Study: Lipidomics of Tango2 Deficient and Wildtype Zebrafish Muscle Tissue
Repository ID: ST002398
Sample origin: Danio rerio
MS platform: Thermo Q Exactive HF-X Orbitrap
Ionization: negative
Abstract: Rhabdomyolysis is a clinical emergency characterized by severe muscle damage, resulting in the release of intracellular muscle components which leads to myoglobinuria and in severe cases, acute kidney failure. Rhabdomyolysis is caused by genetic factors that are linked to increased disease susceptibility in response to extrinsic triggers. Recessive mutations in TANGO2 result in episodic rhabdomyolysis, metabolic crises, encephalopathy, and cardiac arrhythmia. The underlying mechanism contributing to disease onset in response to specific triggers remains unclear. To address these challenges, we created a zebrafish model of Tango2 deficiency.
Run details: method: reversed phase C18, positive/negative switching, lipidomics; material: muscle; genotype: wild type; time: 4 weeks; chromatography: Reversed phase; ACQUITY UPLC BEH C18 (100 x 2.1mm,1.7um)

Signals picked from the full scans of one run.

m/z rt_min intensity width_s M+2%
864.5788 9.89 6.5e7 9 19
716.5258 9.89 5.0e7 12 10
792.5577 9.89 3.7e7 7 13
818.5732 9.89 7.8e6 9 20
1491.0955 9.89 7.7e6 7 55
806.5690 9.89 4.0e6 22 -
1530.1438 9.89 3.6e6 5 -
687.5466 9.91 1.4e8 7 11
747.5684 9.91 1.2e8 7 12
878.5939 9.91 1.7e7 9 20
1479.1208 9.91 5.5e6 6 41
1555.1512 9.91 4.2e6 5 33
720.4996 9.93 7.8e7 7 10
726.5108 9.93 2.2e7 9 -
1450.1443 9.93 4.9e6 5 -
1423.0692 9.93 4.3e6 6 43
746.5155 9.95 3.8e7 9 -
722.6188 9.95 3.4e7 7 10
782.6404 9.95 3.3e7 7 12
750.5084 9.95 2.3e7 6 -
714.5548 9.95 1.2e7 7 -
814.5433 9.95 9.6e6 5 -
832.5524 9.95 7.7e6 9 -
821.5373 9.95 6.2e6 6 -
841.5635 9.95 4.1e6 5 -
1505.1405 9.95 4.0e6 5 45
896.6053 9.97 2.1e7 6 19
834.5680 9.97 6.5e6 6 -
786.5681 9.97 6.2e6 7 -
726.5468 9.97 3.3e6 6 -
774.5462 9.97 3.2e6 7 -
1534.1013 9.99 7.2e6 12 42
699.4993 9.99 5.3e6 7 -
557.1098 10.01 1.1e7 7 16
1767.3092 10.01 5.3e6 7 -
725.5146 10.01 4.0e6 7 -
713.1321 10.01 3.8e6 6 -
401.0873 10.01 3.2e6 9 -
802.5631 10.04 5.0e8 7 14
742.5417 10.04 2.5e8 7 13
1560.1253 10.04 4.2e7 7 47
1622.1391 10.04 4.1e6 14 53
819.5497 10.04 3.1e6 6 -
768.5573 10.06 1.3e8 9 14
1586.1414 10.06 3.8e7 6 55
279.2335 10.06 3.8e6 9 -
555.3858 10.06 3.4e6 7 -
828.5788 10.08 3.0e8 9 14
885.5526 10.08 9.2e7 7 16
1612.1566 10.08 1.5e7 6 50
1496.0742 10.08 7.7e6 7 50
911.5683 10.08 3.4e6 9 -
738.5104 10.10 9.1e7 7 -
1522.0904 10.10 1.4e7 6 46
1548.1068 10.10 9.4e6 7 52
1620.1630 10.10 4.6e6 6 -
696.4993 10.10 4.0e6 7 -
1594.1453 10.10 3.8e6 7 45
764.5241 10.12 1.2e8 7 12
1636.1566 10.12 4.7e6 10 52
1611.1429 10.12 3.3e6 11 -
836.5835 10.14 9.5e7 7 15
776.5608 10.14 3.5e7 7 16
862.5995 10.14 1.2e7 6 -
688.4942 10.14 7.6e6 9 -
1572.1067 10.14 4.2e6 7 -
904.6114 10.14 3.2e6 7 -
852.5787 10.16 1.1e8 7 -
792.5573 10.16 4.5e7 9 -
698.5596 10.16 1.9e7 7 11
840.5800 10.16 1.3e7 7 -
744.5673 10.16 1.2e7 6 -
780.5575 10.16 6.1e6 7 -
1644.1614 10.16 3.6e6 5 66
557.1099 10.18 9.5e6 7 -
1923.3299 10.18 4.3e6 6 -
878.5943 10.20 2.2e7 12 -
734.5143 10.20 1.7e7 9 14
808.5523 10.20 1.2e7 7 25
701.5624 10.20 1.2e7 7 9
761.5843 10.20 1.0e7 7 14
785.5841 10.22 2.0e7 7 13
725.5626 10.22 1.9e7 7 12
861.5523 10.22 1.4e7 7 17
728.5707 10.22 6.2e6 9 -
752.5701 10.22 4.6e6 7 -
1554.0897 10.22 4.1e6 6 -
1504.0796 10.22 3.5e6 6 64
746.5155 10.24 2.8e8 7 -
689.5622 10.24 1.8e7 6 15
794.5714 10.24 1.3e7 12 -
554.5169 10.24 1.0e7 7 -
1495.0397 10.24 4.3e6 5 -
1466.0628 10.24 3.1e6 6 51
772.5310 10.26 1.2e8 7 -
776.5246 10.26 8.2e7 7 15
764.5508 10.26 3.1e7 5 -
797.6070 10.26 2.9e7 9 15
704.5256 10.26 1.9e7 7 11
749.5841 10.26 1.5e7 7 12
1530.0939 10.26 1.2e7 6 49
1556.1080 10.26 7.3e6 14 53
1518.0944 10.26 4.7e6 7 -
1492.0774 10.26 4.6e6 7 -
600.5228 10.26 4.0e6 7 -
327.2336 10.26 3.4e6 9 -
1489.0485 10.26 3.4e6 5 -
740.5259 10.28 1.6e8 9 -
575.5401 10.28 7.1e7 7 7
714.5101 10.28 6.8e7 9 -
529.5343 10.28 5.9e7 7 8
737.5857 10.28 1.5e7 6 12
565.5110 10.28 8.3e6 7 31
574.5340 10.28 4.8e6 7 -
1498.0889 10.28 4.5e6 9 57
528.5282 10.28 4.4e6 7 -
790.5648 10.30 7.9e7 7 -
730.5416 10.30 4.0e7 9 13
1524.1053 10.30 7.9e6 7 61
1486.0894 10.30 6.8e6 6 30
1601.1590 10.30 4.1e6 9 18
1562.1290 10.30 3.8e6 10 -
816.5796 10.32 8.9e7 9 -
756.5571 10.32 4.3e7 9 13
1548.1097 10.32 7.7e6 9 -
834.5700 10.32 4.9e6 9 -
1550.1193 10.32 4.5e6 10 -
437.4007 10.32 3.4e6 7 -
1536.1082 10.34 8.4e6 7 53
1510.0903 10.34 6.3e6 6 90
764.5254 10.36 3.0e8 7 15
774.5418 10.36 2.5e7 15 -
1530.0581 10.36 6.4e6 6 -
858.5914 10.36 5.0e6 7 -
832.5141 10.36 4.0e6 7 -
834.5318 10.38 2.0e7 27 -
838.5991 10.38 1.5e7 6 -
850.6003 10.38 1.3e7 6 -
884.6055 10.38 7.2e6 7 14
812.5836 10.40 1.9e7 7 18
752.5631 10.40 9.8e6 6 -
1598.1213 10.40 8.8e6 6 91
887.5674 10.40 7.6e6 9 16
552.5014 10.40 4.2e6 7 -
904.6099 10.43 1.9e7 6 -
767.5425 10.43 1.4e7 12 -
762.5683 10.43 3.3e6 9 -
878.5942 10.45 2.6e8 8 18
818.5735 10.45 1.1e8 8 16
1712.1898 10.45 9.1e6 5 75
1624.1434 10.45 5.5e6 7 60
1650.1752 10.45 4.8e6 6 71
591.5739 10.45 3.4e6 9 -
868.5633 10.45 3.3e6 6 48
862.6007 10.45 3.1e6 11 -
842.5948 10.47 9.1e6 16 81
1574.1218 10.47 8.0e6 8 -
866.5940 10.47 6.6e6 12 -
1543.1505 10.47 4.2e6 5 49
782.5738 10.47 3.7e6 20 -
1594.1253 10.47 3.1e6 6 106
709.5540 10.49 7.1e7 6 9
740.5260 10.51 1.3e8 8 -
760.5310 10.51 8.9e7 8 13
722.5153 10.51 6.4e7 8 12
748.5310 10.51 6.4e7 8 -
752.5258 10.51 2.6e7 8 -
708.5479 10.51 5.0e6 6 -
1494.0925 10.51 3.3e6 9 -
702.5109 10.53 7.0e6 7 -
906.6228 10.53 6.4e6 12 18
568.5326 10.53 5.2e6 7 -
836.5415 10.53 3.9e6 27 -
728.5267 10.55 2.7e7 7 -
788.5841 10.55 1.2e7 7 -
728.5633 10.55 5.4e6 7 -
872.6053 10.57 2.2e7 6 18
812.5838 10.57 9.0e6 6 -
776.5589 10.57 3.4e6 17 -
898.6209 10.59 3.0e7 6 18
796.5512 10.59 9.1e6 7 16
770.5364 10.59 4.3e6 6 -
816.5562 10.61 2.1e7 6 -
838.5993 10.61 1.7e7 7 15
1645.1654 10.61 3.2e6 5 -
1582.0864 10.63 1.6e7 6 56
858.5309 10.63 3.7e6 8 -
790.5418 10.65 6.8e8 8 15
778.5632 10.65 2.5e8 9 12
718.5413 10.65 1.2e8 9 10
1524.1048 10.65 3.7e7 6 53
1512.1264 10.65 9.9e6 6 39
701.5139 10.65 6.7e6 8 -
218.8704 10.65 4.6e6 13 -
255.2333 10.65 3.9e6 10 -
480.3105 10.65 3.8e6 10 -
327.2336 10.65 3.6e6 8 -
1550.1205 10.68 8.1e7 8 51
1538.1418 10.68 4.5e7 8 52
1576.1363 10.68 1.3e7 9 -
